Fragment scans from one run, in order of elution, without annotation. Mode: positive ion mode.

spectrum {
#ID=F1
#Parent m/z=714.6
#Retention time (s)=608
mass | I(rel)
--- | ---
243.8 | 7
426.1 | 13
478.0 | 17
482.1 | 23
487.0 | 7
509.9 | 5
511.8 | 17
516.1 | 6
523.1 | 34
527.5 | 40
569.3 | 19
581.3 | 16
635.1 | 29
636.8 | 17
641.3 | 44
642.1 | 40
643.2 | 5
655.2 | 8
656.1 | 100
658.6 | 4
669.9 | 8
671.1 | 9
678.2 | 5
679.1 | 7
714.4 | 16
}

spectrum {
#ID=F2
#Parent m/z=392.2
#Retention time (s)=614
mass | I(rel)
--- | ---
112.5 | 3
121.0 | 1
148.3 | 1
149.0 | 100
150.0 | 12
150.7 | 1
152.8 | 1
162.9 | 1
166.7 | 48
167.8 | 7
259.8 | 2
260.5 | 23
261.5 | 5
277.9 | 2
278.7 | 66
279.6 | 14
308.6 | 1
342.8 | 1
348.0 | 1
354.5 | 1
360.6 | 1
373.9 | 2
384.6 | 1
}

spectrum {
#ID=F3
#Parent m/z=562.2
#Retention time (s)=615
mass | I(rel)
--- | ---
166.2 | 19
244.1 | 14
252.9 | 12
265.0 | 14
278.6 | 8
288.9 | 26
334.1 | 10
354.0 | 8
372.3 | 19
382.1 | 14
392.0 | 23
427.0 | 12
445.9 | 13
448.9 | 20
462.1 | 12
468.4 | 13
473.2 | 12
487.2 | 24
495.1 | 15
505.0 | 41
517.0 | 20
534.1 | 17
538.3 | 35
540.7 | 30
545.0 | 100
556.7 | 19
557.4 | 8
562.2 | 14
}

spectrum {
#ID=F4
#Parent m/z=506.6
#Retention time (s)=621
mass | I(rel)
--- | ---
245.0 | 28
303.0 | 19
315.9 | 12
324.5 | 66
333.2 | 12
367.4 | 3
380.6 | 35
382.4 | 3
387.3 | 60
390.7 | 20
391.5 | 49
392.2 | 20
393.6 | 14
398.8 | 19
400.6 | 22
424.2 | 36
425.9 | 68
433.6 | 18
440.2 | 21
462.7 | 22
479.1 | 15
480.5 | 100
484.1 | 26
488.8 | 69
489.5 | 10
496.2 | 85
}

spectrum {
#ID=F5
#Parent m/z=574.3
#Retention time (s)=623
mass | I(rel)
--- | ---
334.1 | 33
345.2 | 29
383.8 | 23
417.2 | 29
426.8 | 48
440.2 | 31
442.2 | 25
461.3 | 100
462.2 | 64
474.1 | 62
476.0 | 35
488.6 | 37
490.9 | 65
518.0 | 39
522.1 | 75
530.0 | 34
536.0 | 22
537.4 | 41
546.4 | 26
547.3 | 25
555.4 | 55
556.1 | 32
557.1 | 38
558.9 | 24
564.1 | 33
566.2 | 74
568.8 | 46
574.4 | 68
}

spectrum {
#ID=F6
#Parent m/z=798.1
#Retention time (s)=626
mass | I(rel)
--- | ---
303.9 | 13
324.3 | 7
400.9 | 6
428.1 | 3
455.8 | 10
525.2 | 7
535.5 | 7
554.1 | 19
555.3 | 9
570.2 | 6
593.2 | 7
601.1 | 8
602.1 | 5
611.1 | 4
657.1 | 3
669.2 | 4
679.1 | 4
682.3 | 100
683.2 | 40
690.3 | 7
698.1 | 10
702.4 | 7
722.3 | 12
724.1 | 8
729.2 | 10
769.5 | 9
780.3 | 4
786.3 | 7
}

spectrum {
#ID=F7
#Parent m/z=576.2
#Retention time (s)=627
mass | I(rel)
--- | ---
244.8 | 19
313.0 | 35
326.0 | 43
330.9 | 44
342.0 | 33
348.3 | 20
367.0 | 27
384.8 | 24
428.9 | 37
442.9 | 24
452.6 | 40
458.9 | 31
461.0 | 100
462.1 | 70
464.0 | 26
465.3 | 23
475.2 | 22
496.1 | 29
500.0 | 20
503.4 | 21
511.1 | 22
526.1 | 33
529.2 | 25
530.3 | 23
534.4 | 22
558.7 | 22
559.4 | 60
567.5 | 36
}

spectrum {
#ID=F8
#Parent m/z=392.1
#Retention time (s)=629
mass | I(rel)
--- | ---
112.2 | 3
149.0 | 100
150.0 | 9
166.7 | 45
167.7 | 5
180.7 | 2
247.4 | 1
260.3 | 15
261.3 | 1
277.9 | 2
278.8 | 62
279.7 | 6
305.5 | 1
314.5 | 2
370.3 | 1
374.0 | 2
}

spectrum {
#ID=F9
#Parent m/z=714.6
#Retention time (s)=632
mass | I(rel)
--- | ---
245.1 | 13
346.7 | 16
373.3 | 13
453.1 | 17
456.0 | 64
463.3 | 27
540.1 | 17
556.2 | 21
571.2 | 13
599.2 | 23
614.3 | 8
632.1 | 23
643.6 | 52
646.7 | 58
652.1 | 21
656.2 | 100
670.0 | 21
672.5 | 58
675.2 | 23
692.7 | 40
696.1 | 4
705.6 | 38
708.6 | 21
714.3 | 23
}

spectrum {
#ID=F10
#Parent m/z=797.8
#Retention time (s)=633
mass | I(rel)
--- | ---
326.3 | 15
424.5 | 9
426.8 | 10
452.1 | 16
513.3 | 9
523.8 | 15
554.2 | 9
569.0 | 10
571.1 | 11
585.8 | 29
597.1 | 32
601.3 | 38
665.1 | 19
671.2 | 14
682.4 | 100
683.4 | 35
698.3 | 10
699.4 | 13
718.4 | 20
725.3 | 10
733.8 | 16
741.5 | 35
752.8 | 22
753.6 | 22
755.0 | 23
762.9 | 20
768.5 | 24
779.2 | 16
}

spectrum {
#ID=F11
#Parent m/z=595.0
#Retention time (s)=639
mass | I(rel)
--- | ---
229.6 | 35
318.1 | 7
336.8 | 14
346.2 | 61
390.4 | 10
415.7 | 4
449.2 | 17
460.2 | 30
464.8 | 25
472.6 | 12
479.0 | 56
493.6 | 45
494.7 | 15
497.4 | 25
508.3 | 14
534.2 | 78
547.9 | 9
567.0 | 21
576.1 | 8
577.0 | 100
578.1 | 24
586.9 | 17
}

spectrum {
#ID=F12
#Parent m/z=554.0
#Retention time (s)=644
mass | I(rel)
--- | ---
194.4 | 1
204.0 | 1
210.8 | 2
228.8 | 2
244.0 | 2
324.9 | 10
326.0 | 100
341.6 | 1
343.0 | 7
345.5 | 1
359.7 | 1
382.2 | 2
383.6 | 3
407.5 | 4
440.2 | 3
444.2 | 2
463.1 | 3
483.5 | 4
487.8 | 2
497.1 | 1
503.6 | 3
512.7 | 2
516.2 | 1
531.1 | 2
532.7 | 4
536.0 | 12
545.1 | 2
550.8 | 1
}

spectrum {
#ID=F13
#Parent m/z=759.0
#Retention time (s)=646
mass | I(rel)
--- | ---
248.9 | 6
266.8 | 8
274.8 | 4
281.0 | 33
282.5 | 9
298.5 | 100
299.6 | 37
342.0 | 8
342.8 | 9
344.6 | 5
355.2 | 10
357.9 | 15
358.6 | 48
386.4 | 8
414.7 | 14
428.7 | 67
429.7 | 4
470.8 | 6
502.8 | 52
503.6 | 10
525.2 | 5
587.9 | 12
610.2 | 12
700.7 | 9
722.1 | 5
740.3 | 25
741.1 | 4
749.2 | 15
}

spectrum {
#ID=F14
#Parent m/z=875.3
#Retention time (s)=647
mass | I(rel)
--- | ---
375.2 | 4
408.0 | 5
513.4 | 5
521.0 | 5
548.3 | 6
549.0 | 100
550.0 | 18
584.4 | 4
600.3 | 31
601.2 | 9
612.4 | 6
613.1 | 23
615.2 | 5
629.6 | 7
653.6 | 4
700.5 | 5
708.1 | 4
727.1 | 26
728.4 | 7
756.1 | 4
759.1 | 76
760.1 | 12
810.2 | 5
827.0 | 8
829.9 | 7
846.5 | 6
856.1 | 10
857.3 | 6
}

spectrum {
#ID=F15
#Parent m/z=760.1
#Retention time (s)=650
mass | I(rel)
--- | ---
248.8 | 7
267.0 | 7
280.9 | 15
282.4 | 29
284.7 | 19
298.6 | 100
299.6 | 38
300.6 | 12
312.7 | 16
328.0 | 10
342.1 | 7
346.2 | 7
354.7 | 12
358.5 | 22
360.5 | 9
428.8 | 55
429.8 | 14
430.7 | 11
502.8 | 26
503.8 | 33
504.9 | 10
512.8 | 7
532.1 | 7
589.2 | 14
687.6 | 7
688.8 | 9
713.1 | 9
721.0 | 8
}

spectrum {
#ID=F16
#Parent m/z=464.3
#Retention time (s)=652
mass | I(rel)
--- | ---
220.9 | 19
276.4 | 8
306.1 | 12
332.0 | 42
335.4 | 27
345.2 | 5
350.3 | 10
366.5 | 7
372.9 | 20
377.1 | 25
390.0 | 84
391.4 | 20
407.0 | 100
415.9 | 79
417.1 | 8
420.4 | 9
423.5 | 15
432.2 | 12
435.7 | 41
438.5 | 11
440.6 | 30
446.2 | 5
447.2 | 16
464.2 | 68
}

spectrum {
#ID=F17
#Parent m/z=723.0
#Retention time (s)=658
mass | I(rel)
--- | ---
362.3 | 15
365.0 | 15
367.9 | 22
385.2 | 19
401.2 | 68
406.0 | 18
418.3 | 23
424.1 | 38
489.4 | 39
492.9 | 45
598.8 | 26
615.3 | 30
616.1 | 15
623.1 | 15
624.4 | 22
627.2 | 64
641.8 | 54
655.2 | 14
659.5 | 45
663.2 | 24
676.9 | 27
681.2 | 34
690.2 | 100
695.3 | 36
704.2 | 24
705.1 | 18
708.0 | 20
723.0 | 32
}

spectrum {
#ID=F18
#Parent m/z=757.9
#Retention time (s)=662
mass | I(rel)
--- | ---
266.8 | 15
280.8 | 14
284.7 | 10
294.9 | 8
298.6 | 100
343.7 | 8
344.6 | 24
354.7 | 19
357.7 | 21
358.6 | 12
412.2 | 9
428.8 | 22
444.3 | 8
484.0 | 12
488.6 | 12
502.8 | 69
529.0 | 6
530.0 | 39
546.9 | 7
553.8 | 7
575.3 | 12
595.9 | 7
622.5 | 8
657.5 | 24
701.6 | 29
722.4 | 8
726.7 | 9
740.0 | 14
}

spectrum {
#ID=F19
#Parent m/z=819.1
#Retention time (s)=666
mass | I(rel)
--- | ---
344.0 | 26
443.3 | 12
479.2 | 16
492.8 | 34
514.1 | 12
542.0 | 13
554.0 | 23
590.0 | 35
591.3 | 40
617.1 | 20
620.6 | 25
622.1 | 13
624.3 | 13
625.5 | 25
634.3 | 19
654.8 | 24
679.5 | 56
692.0 | 31
736.5 | 28
747.2 | 12
748.9 | 24
762.2 | 71
766.2 | 49
773.9 | 14
787.5 | 44
792.4 | 11
797.2 | 100
800.3 | 14
}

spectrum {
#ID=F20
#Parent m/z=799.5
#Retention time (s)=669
mass | I(rel)
--- | ---
310.7 | 31
339.8 | 39
373.8 | 10
418.7 | 24
423.0 | 31
428.0 | 12
474.9 | 35
513.1 | 8
543.8 | 8
555.5 | 12
609.8 | 19
619.0 | 11
627.1 | 15
663.4 | 34
667.3 | 33
682.4 | 29
683.5 | 65
686.4 | 9
692.2 | 18
717.4 | 25
723.0 | 12
749.4 | 37
751.1 | 25
757.6 | 23
767.8 | 48
780.5 | 100
782.2 | 28
799.5 | 9
}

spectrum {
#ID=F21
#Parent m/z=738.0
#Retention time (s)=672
mass | I(rel)
--- | ---
251.9 | 78
314.0 | 28
349.8 | 52
359.8 | 17
384.8 | 26
400.1 | 11
410.9 | 33
435.6 | 21
454.2 | 12
481.0 | 19
498.1 | 31
509.8 | 59
586.3 | 18
594.2 | 29
606.7 | 46
609.8 | 47
622.0 | 30
622.8 | 20
634.3 | 77
653.8 | 36
660.2 | 100
673.3 | 18
702.7 | 56
706.0 | 53
711.5 | 25
712.9 | 52
719.4 | 36
721.1 | 13
}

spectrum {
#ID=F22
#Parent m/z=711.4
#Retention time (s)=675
mass | I(rel)
--- | ---
284.8 | 27
326.9 | 13
342.6 | 24
371.9 | 31
394.6 | 39
424.2 | 100
447.9 | 30
467.1 | 19
483.1 | 42
512.7 | 63
564.3 | 23
576.1 | 32
591.7 | 29
604.1 | 77
612.2 | 54
641.3 | 35
649.2 | 22
673.0 | 36
675.8 | 35
678.8 | 52
679.5 | 24
681.2 | 41
684.3 | 53
693.3 | 49
694.2 | 67
695.1 | 42
697.1 | 18
711.2 | 27
}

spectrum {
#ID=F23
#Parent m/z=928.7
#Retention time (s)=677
mass | I(rel)
--- | ---
345.3 | 19
402.0 | 19
417.1 | 7
462.0 | 9
490.2 | 32
506.3 | 24
546.8 | 28
556.4 | 24
560.5 | 52
635.0 | 43
644.2 | 28
664.9 | 49
683.4 | 30
684.3 | 10
693.5 | 33
724.1 | 12
726.1 | 39
776.1 | 67
785.3 | 56
814.0 | 8
834.9 | 10
848.8 | 18
869.8 | 25
874.6 | 42
885.4 | 8
893.0 | 17
905.4 | 100
912.4 | 26
}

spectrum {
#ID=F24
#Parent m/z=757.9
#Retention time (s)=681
mass | I(rel)
--- | ---
266.7 | 22
279.7 | 7
281.0 | 36
282.8 | 8
284.9 | 13
298.6 | 100
312.5 | 22
325.0 | 16
327.3 | 7
356.9 | 13
358.6 | 98
403.6 | 6
414.9 | 17
428.6 | 24
442.2 | 6
502.9 | 21
511.8 | 8
550.1 | 7
565.1 | 6
587.4 | 11
588.3 | 6
611.1 | 5
622.3 | 10
629.8 | 8
656.0 | 13
684.0 | 8
696.2 | 8
730.4 | 8
}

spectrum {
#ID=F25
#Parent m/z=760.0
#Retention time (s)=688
mass | I(rel)
--- | ---
264.8 | 11
267.7 | 8
281.0 | 17
282.2 | 15
282.9 | 8
284.7 | 13
298.5 | 100
299.5 | 64
300.6 | 31
312.7 | 8
326.9 | 16
343.4 | 14
344.6 | 14
355.7 | 23
358.6 | 26
359.6 | 15
415.8 | 9
416.9 | 8
429.0 | 12
429.8 | 13
431.0 | 27
502.7 | 13
503.8 | 25
578.2 | 10
632.4 | 9
644.1 | 18
684.8 | 10
742.1 | 16
}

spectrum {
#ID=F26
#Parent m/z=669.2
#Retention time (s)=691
mass | I(rel)
--- | ---
226.0 | 13
344.5 | 9
393.3 | 30
419.1 | 11
429.0 | 12
449.6 | 14
458.9 | 51
470.5 | 40
490.2 | 26
510.4 | 6
517.0 | 4
537.7 | 7
545.7 | 22
554.2 | 6
556.1 | 89
557.1 | 57
568.7 | 43
595.3 | 10
597.2 | 23
600.0 | 10
608.2 | 21
614.0 | 2
623.8 | 5
626.0 | 51
633.5 | 14
636.9 | 36
651.1 | 25
669.2 | 100
}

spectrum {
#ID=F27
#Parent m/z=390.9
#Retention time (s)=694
mass | I(rel)
--- | ---
112.6 | 3
148.4 | 3
149.0 | 100
162.9 | 1
165.4 | 4
166.1 | 2
166.8 | 57
180.7 | 2
252.9 | 1
255.0 | 3
259.4 | 4
260.5 | 20
276.5 | 3
278.7 | 63
345.8 | 3
347.5 | 2
371.8 | 1
373.2 | 3
381.7 | 4
386.9 | 1
387.7 | 1
}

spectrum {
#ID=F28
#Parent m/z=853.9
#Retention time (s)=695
mass | I(rel)
--- | ---
261.1 | 19
324.7 | 19
364.9 | 16
382.0 | 31
402.1 | 12
422.9 | 23
437.2 | 17
455.3 | 50
489.2 | 18
545.9 | 20
548.1 | 32
572.0 | 16
610.3 | 12
628.6 | 49
672.1 | 17
711.1 | 32
720.2 | 16
725.0 | 75
730.2 | 13
737.0 | 38
752.1 | 47
753.4 | 36
767.6 | 45
771.5 | 23
791.7 | 26
809.1 | 23
821.0 | 100
835.0 | 19
}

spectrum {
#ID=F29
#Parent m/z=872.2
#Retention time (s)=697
mass | I(rel)
--- | ---
338.8 | 19
348.8 | 13
438.9 | 22
475.1 | 18
484.1 | 13
555.0 | 11
575.4 | 12
583.6 | 11
610.1 | 14
617.4 | 29
645.7 | 32
651.7 | 14
681.3 | 24
719.4 | 41
732.7 | 40
740.8 | 12
756.2 | 72
771.6 | 12
788.0 | 15
807.3 | 14
810.7 | 14
825.8 | 15
827.5 | 11
834.4 | 29
850.2 | 39
853.3 | 100
854.3 | 26
860.6 | 35
}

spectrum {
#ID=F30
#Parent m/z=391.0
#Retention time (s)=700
mass | I(rel)
--- | ---
112.0 | 2
149.0 | 100
163.0 | 1
166.7 | 45
227.9 | 1
260.0 | 6
260.7 | 10
278.2 | 3
278.8 | 62
301.1 | 2
308.0 | 1
316.3 | 5
318.0 | 2
324.5 | 1
329.0 | 1
345.9 | 2
353.1 | 2
354.8 | 1
359.5 | 1
367.9 | 2
372.6 | 2
374.2 | 2
381.7 | 5
384.2 | 2
391.3 | 1
}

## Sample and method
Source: Pseudomonas aeruginosa
MS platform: LCQ Advantage
Strain: PA14
Treatment: taurolithocholic acid (TLCA)
Dataset: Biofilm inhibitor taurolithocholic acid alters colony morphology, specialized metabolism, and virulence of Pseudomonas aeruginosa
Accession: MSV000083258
